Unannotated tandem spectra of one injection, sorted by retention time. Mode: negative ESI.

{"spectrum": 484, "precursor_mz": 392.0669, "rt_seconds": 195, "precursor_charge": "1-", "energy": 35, "data": [[71.0123, 7], [88.0388, 100], [146.0807, 40], [166.0538, 2], [218.1021, 62]]}

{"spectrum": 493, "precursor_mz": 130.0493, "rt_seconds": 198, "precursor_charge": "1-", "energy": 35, "data": [[85.0642, 3], [86.0230, 4], [87.0437, 2], [88.0388, 100], [89.0421, 3], [130.0492, 11]]}

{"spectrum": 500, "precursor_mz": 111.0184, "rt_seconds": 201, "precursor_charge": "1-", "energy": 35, "data": [[65.0176, 1], [83.0121, 2], [111.0184, 100]]}

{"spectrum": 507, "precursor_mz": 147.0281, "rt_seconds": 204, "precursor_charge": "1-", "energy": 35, "data": [[59.0123, 52], [85.0279, 59], [87.0070, 32], [147.0272, 100]]}

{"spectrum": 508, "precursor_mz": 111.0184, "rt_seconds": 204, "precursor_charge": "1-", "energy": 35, "data": [[58.4754, 7], [68.4026, 8], [68.9942, 100], [69.0329, 9], [70.1799, 8], [80.6339, 7], [81.1261, 7], [86.9316, 9]]}

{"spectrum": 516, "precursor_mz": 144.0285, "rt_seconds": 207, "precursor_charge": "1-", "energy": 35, "data": [[59.0124, 24], [64.9934, 17], [71.0485, 30], [74.0232, 23], [85.0275, 25], [87.0070, 25], [102.0544, 100], [132.1670, 19]]}

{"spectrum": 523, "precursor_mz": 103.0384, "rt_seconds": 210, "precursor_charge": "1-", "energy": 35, "data": [[55.9849, 1], [56.0118, 1], [57.0331, 61], [59.0123, 28], [59.0486, 2], [60.0076, 16], [85.0280, 2], [101.0228, 3], [103.0384, 100]]}

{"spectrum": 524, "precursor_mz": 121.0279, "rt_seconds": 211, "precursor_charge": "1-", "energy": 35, "data": [[51.9500, 2], [93.0328, 9], [100.5869, 2], [105.2631, 2], [121.0278, 100]]}

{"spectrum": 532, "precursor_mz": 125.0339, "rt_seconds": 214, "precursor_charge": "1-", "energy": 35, "data": [[52.8122, 38], [61.4164, 35], [97.0278, 41], [104.5791, 41], [120.5628, 38], [125.0340, 100]]}

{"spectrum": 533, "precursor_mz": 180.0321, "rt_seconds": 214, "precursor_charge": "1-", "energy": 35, "data": [[62.9624, 15], [64.0830, 6], [72.9915, 22], [80.9635, 9], [108.0437, 23], [119.0487, 45], [135.0434, 70], [151.0151, 52], [163.0387, 100], [164.0419, 11]]}

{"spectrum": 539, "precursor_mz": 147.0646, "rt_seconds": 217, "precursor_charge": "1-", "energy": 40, "data": [[54.0506, 29], [59.0125, 100], [63.9330, 26], [70.0285, 44], [85.0278, 40], [87.0072, 42], [101.0594, 33], [133.0481, 33], [147.0650, 56]]}

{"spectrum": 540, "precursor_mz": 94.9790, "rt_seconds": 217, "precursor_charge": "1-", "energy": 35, "data": [[76.9684, 100], [94.9790, 64]]}

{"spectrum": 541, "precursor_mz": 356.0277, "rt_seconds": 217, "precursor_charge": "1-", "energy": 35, "data": [[79.9556, 4], [166.0163, 100]]}

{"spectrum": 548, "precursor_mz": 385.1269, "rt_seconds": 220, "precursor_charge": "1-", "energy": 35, "data": [[79.9556, 4], [106.9790, 2], [166.0163, 100]]}

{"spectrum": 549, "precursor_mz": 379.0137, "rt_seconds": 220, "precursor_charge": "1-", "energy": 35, "data": [[59.0123, 31], [71.0123, 23], [72.9918, 4], [74.0235, 3], [88.0390, 3], [89.0228, 100], [116.0342, 5], [117.0178, 41], [135.0288, 5], [160.0607, 5], [166.0163, 13], [166.0534, 3], [167.0203, 2], [168.0114, 2], [168.0237, 6]]}

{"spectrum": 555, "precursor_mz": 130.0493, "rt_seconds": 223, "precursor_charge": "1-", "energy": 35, "data": [[58.0283, 9], [88.0388, 100], [89.0417, 3], [130.0492, 12]]}

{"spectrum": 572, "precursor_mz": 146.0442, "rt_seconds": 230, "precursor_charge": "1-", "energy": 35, "data": [[59.0123, 100], [70.0280, 51], [85.0279, 81], [87.0071, 79]]}

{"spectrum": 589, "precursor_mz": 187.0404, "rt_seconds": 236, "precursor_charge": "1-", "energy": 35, "data": [[71.0123, 3], [114.0229, 2], [115.0192, 50], [116.0225, 3], [149.9854, 1], [187.0403, 100]]}

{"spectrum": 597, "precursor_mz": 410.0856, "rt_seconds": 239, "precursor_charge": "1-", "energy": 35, "data": [[79.9556, 4], [166.0163, 100]]}

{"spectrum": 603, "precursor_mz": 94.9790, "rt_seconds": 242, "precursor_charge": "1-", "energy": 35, "data": [[76.9684, 100], [94.9789, 62]]}

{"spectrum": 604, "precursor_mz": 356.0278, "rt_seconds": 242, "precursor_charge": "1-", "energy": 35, "data": [[79.9555, 4], [166.0163, 100]]}

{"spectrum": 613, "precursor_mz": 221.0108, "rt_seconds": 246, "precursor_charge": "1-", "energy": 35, "data": [[58.9989, 4], [59.8931, 4], [87.9327, 4], [100.0057, 4], [148.9897, 100], [167.0007, 6], [221.0111, 93]]}

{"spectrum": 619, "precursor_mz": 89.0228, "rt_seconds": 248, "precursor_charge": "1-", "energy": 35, "data": [[71.0124, 3], [87.0073, 2], [89.0228, 100]]}

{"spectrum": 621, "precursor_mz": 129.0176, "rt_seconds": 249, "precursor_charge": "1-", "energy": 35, "data": [[57.0331, 21], [58.0283, 16], [58.9924, 100], [67.0174, 43], [68.9942, 93], [70.8956, 3], [83.0485, 5], [85.0279, 22], [88.0388, 45], [89.0228, 8], [111.0438, 4], [129.0172, 8]]}

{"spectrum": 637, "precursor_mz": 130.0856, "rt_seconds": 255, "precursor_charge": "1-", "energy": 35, "data": [[58.0282, 1], [88.0388, 4], [130.0857, 100]]}

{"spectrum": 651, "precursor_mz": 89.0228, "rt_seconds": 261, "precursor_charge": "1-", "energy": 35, "data": [[58.0044, 8], [59.0123, 100], [62.0165, 7], [72.9916, 8], [73.0190, 51], [74.0224, 22], [74.9893, 25], [89.0228, 10]]}

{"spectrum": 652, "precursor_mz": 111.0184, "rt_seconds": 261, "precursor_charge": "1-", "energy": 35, "data": [[66.0303, 8], [68.9942, 100], [85.0279, 10], [92.0475, 8], [96.0070, 8]]}

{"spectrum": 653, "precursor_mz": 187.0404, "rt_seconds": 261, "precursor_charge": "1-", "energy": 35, "data": [[71.0123, 3], [114.0228, 2], [115.0192, 51], [116.0224, 3], [187.0402, 100]]}

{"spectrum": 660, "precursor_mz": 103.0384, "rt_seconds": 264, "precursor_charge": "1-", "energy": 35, "data": [[57.0331, 5], [59.0123, 11], [59.0236, 6], [60.0076, 4], [73.0279, 100], [103.0384, 19]]}

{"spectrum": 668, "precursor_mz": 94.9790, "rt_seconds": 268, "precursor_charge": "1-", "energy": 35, "data": [[76.9684, 100], [94.9789, 57]]}

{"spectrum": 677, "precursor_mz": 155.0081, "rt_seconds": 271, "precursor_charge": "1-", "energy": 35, "data": [[111.0184, 100], [112.0217, 14]]}

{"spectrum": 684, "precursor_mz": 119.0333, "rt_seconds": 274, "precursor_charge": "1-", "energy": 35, "data": [[60.9915, 3], [65.9448, 2], [71.0121, 4], [72.9915, 84], [73.0279, 7], [75.0071, 18], [87.0068, 3], [119.0333, 100]]}

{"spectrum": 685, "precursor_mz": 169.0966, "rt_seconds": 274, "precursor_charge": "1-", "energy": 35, "data": [[59.9217, 2], [71.0123, 6], [79.9556, 4], [94.9791, 16], [125.0954, 4], [130.0854, 13], [169.0966, 100]]}

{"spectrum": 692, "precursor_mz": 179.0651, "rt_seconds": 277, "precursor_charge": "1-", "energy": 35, "data": [[72.9915, 20], [74.9768, 10], [80.9636, 27], [119.0486, 45], [135.0435, 51], [163.0386, 100]]}

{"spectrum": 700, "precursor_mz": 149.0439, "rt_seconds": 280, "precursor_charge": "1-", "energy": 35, "data": [[75.0073, 66], [101.0418, 15], [149.0446, 100]]}

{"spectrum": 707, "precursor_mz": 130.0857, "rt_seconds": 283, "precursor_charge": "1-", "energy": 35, "data": [[130.0410, 2], [130.0650, 2], [130.0857, 100], [130.1234, 2]]}

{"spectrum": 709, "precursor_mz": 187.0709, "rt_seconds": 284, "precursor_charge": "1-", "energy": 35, "data": [[58.0284, 34], [83.0599, 4], [101.0705, 11], [102.0546, 2], [109.0393, 2], [115.0194, 8], [125.0704, 100], [125.0957, 2], [125.1064, 2], [126.0736, 2], [127.0496, 78], [128.0336, 13], [128.0533, 2], [143.0696, 3], [143.0810, 6], [145.0602, 82], [146.0641, 2], [148.0422, 3], [169.0602, 17], [187.0710, 29]]}

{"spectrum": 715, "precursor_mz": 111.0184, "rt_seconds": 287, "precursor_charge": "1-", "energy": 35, "data": [[63.9140, 2], [66.9889, 2], [67.0286, 4], [83.0121, 20], [86.0216, 2], [100.1250, 2], [111.0183, 100]]}

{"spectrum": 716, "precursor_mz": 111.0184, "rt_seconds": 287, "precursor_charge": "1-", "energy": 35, "data": [[58.6813, 7], [68.9942, 100], [70.0281, 9], [81.6730, 7], [85.0274, 10]]}

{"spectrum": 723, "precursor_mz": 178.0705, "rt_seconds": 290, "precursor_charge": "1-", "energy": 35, "data": [[60.9916, 100], [116.0702, 6]]}

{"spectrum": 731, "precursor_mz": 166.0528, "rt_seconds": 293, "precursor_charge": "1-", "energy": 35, "data": [[68.9942, 6], [79.9557, 37], [80.9636, 4], [166.0527, 100]]}

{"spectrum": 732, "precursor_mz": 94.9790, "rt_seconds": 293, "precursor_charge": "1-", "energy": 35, "data": [[76.9684, 100], [94.9790, 52]]}

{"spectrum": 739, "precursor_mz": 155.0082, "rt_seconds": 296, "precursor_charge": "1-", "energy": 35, "data": [[111.0184, 100], [112.0218, 18]]}

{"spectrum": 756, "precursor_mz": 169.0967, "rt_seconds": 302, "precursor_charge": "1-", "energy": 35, "data": [[59.9666, 3], [64.0015, 4], [71.0124, 8], [125.0957, 7], [169.0966, 100]]}

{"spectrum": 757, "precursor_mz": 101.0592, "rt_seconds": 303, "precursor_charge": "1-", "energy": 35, "data": [[56.9943, 100], [60.9916, 60], [73.0279, 6], [99.0410, 5], [101.0592, 93]]}

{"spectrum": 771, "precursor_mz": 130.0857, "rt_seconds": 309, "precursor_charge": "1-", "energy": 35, "data": [[86.0595, 1], [87.0435, 1], [130.0857, 100]]}

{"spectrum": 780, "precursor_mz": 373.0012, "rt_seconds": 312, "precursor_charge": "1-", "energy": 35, "data": [[62.9626, 20], [80.9731, 4], [129.0177, 5], [198.9543, 6], [199.0363, 100]]}

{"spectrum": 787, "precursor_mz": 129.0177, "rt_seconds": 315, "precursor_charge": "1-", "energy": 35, "data": [[57.0331, 45], [58.9923, 22], [67.0174, 100], [68.9941, 18], [71.0123, 5], [83.0121, 5], [85.0278, 17], [99.0074, 4], [129.0173, 9]]}

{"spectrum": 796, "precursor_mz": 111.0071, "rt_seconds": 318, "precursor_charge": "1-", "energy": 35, "data": [[54.9173, 9], [62.1790, 9], [63.7530, 10], [67.1219, 10], [68.9941, 100], [71.3970, 11], [73.2788, 10], [73.7957, 8], [85.0280, 13], [97.4412, 11], [104.2293, 10]]}

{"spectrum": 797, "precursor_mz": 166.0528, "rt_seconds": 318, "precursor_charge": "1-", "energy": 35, "data": [[68.9942, 6], [79.9557, 34], [80.9636, 3], [166.0527, 100]]}

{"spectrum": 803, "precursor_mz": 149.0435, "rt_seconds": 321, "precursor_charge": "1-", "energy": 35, "data": [[52.4012, 9], [66.6133, 11], [69.3197, 9], [82.3839, 9], [91.8093, 11], [108.0187, 100], [117.7969, 11], [122.0355, 13], [126.3262, 12], [147.3176, 11]]}

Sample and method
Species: Mus musculus
Acquired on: Thermo Q Exactive Orbitrap
Genotype: wild type dam
Treatment: 13C-glucose infusion of dam for 3 hours
Health: normal pregnancy (euglycemic)
Time: embryonic day 15
Material: fetal brain
Sample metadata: chromatography: HILIC; SeQuant ZIC-HILIC (150 x 2.1mm,5um)
Data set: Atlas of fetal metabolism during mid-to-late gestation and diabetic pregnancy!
